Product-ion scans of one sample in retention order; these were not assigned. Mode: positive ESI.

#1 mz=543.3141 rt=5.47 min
121.0626	10
137.0634	13
166.0846	24
168.1084	10
192.1867	10
221.0833	12
295.2412	12
322.1265	13
357.1924	12
397.2718	13
415.2906	11
486.3533	11
523.3718	18
525.3897	13
540.3467	14
541.2972	28
541.3336	17
543.3173	100

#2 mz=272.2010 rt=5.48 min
130.0661	1
159.0685	11
160.0740	1
168.0811	1
172.0770	7
173.0810	1
183.0699	1
184.0762	6
185.0812	4
186.0888	2
254.2523	1
270.1851	13
272.2007	100

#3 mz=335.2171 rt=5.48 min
102.0321	6
105.0715	12
119.0887	6
133.1020	8
149.0263	13
149.0972	5
174.1339	5
213.1629	7
227.2095	9
231.1797	7
234.2263	6
277.1097	6
298.2256	6
317.2122	6
317.2531	12
318.2485	9
323.0825	5
335.2196	100

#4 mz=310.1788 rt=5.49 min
158.0573	24
159.0689	34
161.0597	11
162.0537	17
170.0638	13
173.0801	23
175.1122	13
183.0703	13
184.0740	71
185.0832	27
195.1429	19
196.0733	16
222.0850	11
224.1033	26
242.1172	10
294.2528	11
308.2129	19
310.1813	100

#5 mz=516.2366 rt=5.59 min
233.0774	4
238.1042	8
248.0862	7
249.0937	4
250.1033	54
252.1211	5
264.0840	4
276.1181	19
277.1240	7
292.1450	4
306.1295	10
354.1502	16
355.1533	5
362.1574	9
396.1981	100
397.2011	22
422.1746	27
516.2373	42

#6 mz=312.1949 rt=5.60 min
112.0742	39
141.0687	54
158.0547	54
159.0178	37
159.0679	100
172.0735	52
175.0642	78
176.0677	43
183.0683	38
188.0738	65
197.0825	53
199.0789	41
226.1180	33
227.0732	57
228.0731	36
236.1055	33
293.2094	50
310.1793	41

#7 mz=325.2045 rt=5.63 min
109.1004	56
123.1153	76
150.0935	69
162.1116	53
168.0802	56
183.0481	73
185.1303	64
195.0477	47
201.0894	58
217.0574	56
225.0980	80
254.1431	58
277.2164	80
279.2526	71
283.2605	58
305.2063	56
307.2581	100
309.2180	58

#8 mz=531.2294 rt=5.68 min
196.0760	11
198.9714	11
234.0837	13
250.1067	31
251.1211	22
267.1263	11
280.0759	19
318.0900	11
348.1742	21
394.1814	100
395.1814	25
396.1990	12
488.1734	11
489.1805	15
513.1891	11
513.2209	17
529.4038	14
531.2267	62

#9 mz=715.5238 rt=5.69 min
101.0953	6
115.0532	5
115.0817	5
117.0907	100
156.0984	5
175.1313	58
176.1335	6
212.0867	6
233.1755	24
234.1771	7
237.1717	6
291.2107	12
349.2639	6
371.1626	17
457.3362	6
713.3449	8
713.4245	9
715.5305	13

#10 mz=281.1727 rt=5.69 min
95.0854	9
96.0867	10
111.1133	14
113.0012	13
121.1033	6
125.1062	11
147.1096	6
156.9967	7
165.0956	9
172.0787	7
179.0904	10
179.1860	7
224.1190	7
236.1992	8
237.1848	7
262.2565	9
279.2306	11
281.1703	100

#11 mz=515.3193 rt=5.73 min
89.0600	10
221.1558	6
236.0180	5
281.2487	5
297.1388	5
303.1417	5
351.1653	6
391.6675	5
457.3234	10
470.3197	9
473.1629	5
500.3214	10
512.3707	5
512.3838	6
512.4304	7
513.2206	8
513.3506	7
515.3215	100

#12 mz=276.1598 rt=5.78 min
121.0296	15
131.0803	5
147.0689	10
147.1002	6
149.0221	65
159.0936	6
167.0395	8
194.1497	7
203.1120	7
220.1240	8
220.1459	7
227.2455	5
227.2716	7
257.2670	7
260.1210	7
261.1377	16
274.2821	7
276.1624	100

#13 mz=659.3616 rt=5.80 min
89.0615	5
102.0684	5
133.0853	8
146.0985	5
175.0944	7
183.9161	5
253.1112	6
257.8636	5
301.1387	6
315.1020	10
367.2490	8
371.1583	5
386.6921	5
429.2327	6
561.3990	7
656.3474	6
656.4578	7
659.3613	100

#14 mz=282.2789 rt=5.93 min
81.0721	4
95.0842	3
159.0628	3
172.0790	4
184.0733	4
185.0776	3
185.1546	3
200.1190	6
207.1769	3
211.2101	3
243.1379	5
252.2699	13
253.2752	6
262.2504	4
263.2390	5
268.1381	5
273.0674	3
282.2802	100

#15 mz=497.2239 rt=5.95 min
155.0098	31
177.1134	16
184.0742	42
238.1043	14
250.1038	43
280.1487	25
290.1370	17
291.1382	18
327.2890	19
336.1415	29
344.1176	35
350.3112	14
378.1401	16
378.1914	77
379.1878	24
404.1647	42
479.2203	26
497.2208	100

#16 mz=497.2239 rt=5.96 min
87.0437	22
102.0667	16
155.0108	15
184.0751	100
186.0808	18
209.1551	16
237.0972	25
276.0836	25
336.1488	13
344.1062	37
370.2347	25
378.1846	81
379.1888	33
404.1614	26
417.2467	23
495.2255	18
495.3307	20
497.2278	97

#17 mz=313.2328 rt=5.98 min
84.9583	2
95.0146	3
95.0863	2
119.0833	2
137.1272	2
145.0985	2
149.0964	3
168.1022	3
211.1078	3
213.0602	2
216.0997	2
219.2122	5
252.2780	3
269.0782	3
281.6907	2
296.2885	2
297.3018	3
313.2352	100

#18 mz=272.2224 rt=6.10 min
76.0398	7
95.0830	6
113.0971	9
123.1083	6
138.1372	6
165.1104	6
174.9705	6
193.1974	9
198.2202	18
207.2062	8
226.2194	79
227.2212	21
244.2258	100
245.2331	28
247.0823	7
254.2108	9
254.2801	14
272.2253	62

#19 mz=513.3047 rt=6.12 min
106.9270	3
114.0558	2
133.0927	6
155.0080	3
165.0904	7
169.0448	5
197.1116	11
211.1307	5
341.3023	13
367.2441	10
411.2716	4
436.3745	3
450.3363	3
468.2993	4
469.2687	3
511.2887	6
511.3342	5
513.3033	100

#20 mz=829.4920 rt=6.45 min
103.0372	1
133.0847	2
153.1259	1
282.2791	1
292.2356	1
300.3001	1
360.2898	1
399.2544	1
527.3196	2
528.3201	1
743.3997	1
744.3857	1
771.4877	5
772.4974	2
825.5358	5
826.5497	5
827.5400	1
829.4924	100

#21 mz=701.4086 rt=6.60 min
89.0588	3
147.0641	2
184.0731	28
211.1307	3
315.1063	11
316.1091	2
333.1153	3
357.1914	1
389.3153	1
409.2930	13
410.2961	3
503.2438	7
504.2545	1
555.3506	7
556.3582	2
697.4180	1
698.4240	2
701.4090	100

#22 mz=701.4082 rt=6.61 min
89.0589	4
103.0378	7
133.0840	4
169.0442	2
171.1384	2
184.0739	38
185.0744	2
211.1296	4
315.1050	13
316.1089	2
333.1169	2
409.2927	19
410.2968	5
503.2430	6
555.3506	10
556.3560	3
685.4758	2
701.4095	100

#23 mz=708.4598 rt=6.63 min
184.0715	17
185.0776	2
649.4493	37
650.4526	12
651.4556	2
704.9120	2
705.4907	2
705.5814	4
706.5976	2
708.4597	100

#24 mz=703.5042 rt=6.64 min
89.0584	7
103.0384	20
125.0004	6
184.0739	100
185.0773	4
315.1046	8
503.2514	5
649.4476	26
650.4520	6
701.4092	48
703.5036	34

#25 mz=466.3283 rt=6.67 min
107.0866	8
121.1012	9
136.0800	7
165.0897	31
166.0933	13
177.1135	9
205.1950	9
294.3165	59
295.3186	13
297.1561	7
312.3240	18
347.2397	11
392.2950	8
407.2403	13
448.3202	7
463.3070	22
464.3084	11
466.3329	100

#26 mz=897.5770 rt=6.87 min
117.0738	1
117.0924	2
133.0844	2
147.0626	1
177.1165	1
235.1176	1
431.3398	1
537.3428	1
777.4087	1
837.4225	1
839.5685	10
840.5631	4
841.5782	2
893.6226	5
894.6192	4
895.4645	1
895.6360	1
897.5770	100

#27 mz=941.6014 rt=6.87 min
147.0647	2
221.1334	2
483.3489	2
517.3269	2
577.3530	3
877.4684	2
879.4916	2
883.5932	7
884.6006	4
937.4731	8
937.5464	3
937.6643	12
938.4778	11
938.6522	8
939.4929	5
939.5805	2
939.6381	2
941.6029	100

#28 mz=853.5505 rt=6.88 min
103.0364	1
133.0858	1
134.0916	1
147.0685	1
551.3327	1
611.3544	1
791.4095	1
795.4532	1
795.5424	7
796.5492	2
797.5502	1
849.6035	6
850.0186	1
850.4828	1
850.5997	3
851.4417	5
851.6014	1
853.5502	100

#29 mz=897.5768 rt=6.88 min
85.1022	1
89.0588	2
103.0378	1
133.0836	1
161.1167	1
271.2607	1
717.3687	1
837.4173	1
838.4278	1
839.5740	7
840.5748	3
841.5859	1
876.5829	1
893.6226	8
894.6337	4
895.4788	2
895.6093	2
897.5749	100

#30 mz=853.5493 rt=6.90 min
89.0582	2
103.0399	2
133.0856	1
148.0689	1
293.1268	1
551.3312	1
671.3793	1
791.4182	1
795.5449	10
796.5479	3
797.5494	1
849.5261	1
849.5938	6
850.5991	3
851.4440	5
851.5192	1
851.5969	1
853.5493	100

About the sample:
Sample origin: Homo sapiens
Instrument: maXis
Study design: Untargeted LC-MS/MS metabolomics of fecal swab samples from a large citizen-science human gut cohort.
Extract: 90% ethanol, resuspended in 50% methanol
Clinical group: unhealthy (not otherwise specified)
Material: feces
Dataset: AmericanGut3K dataset
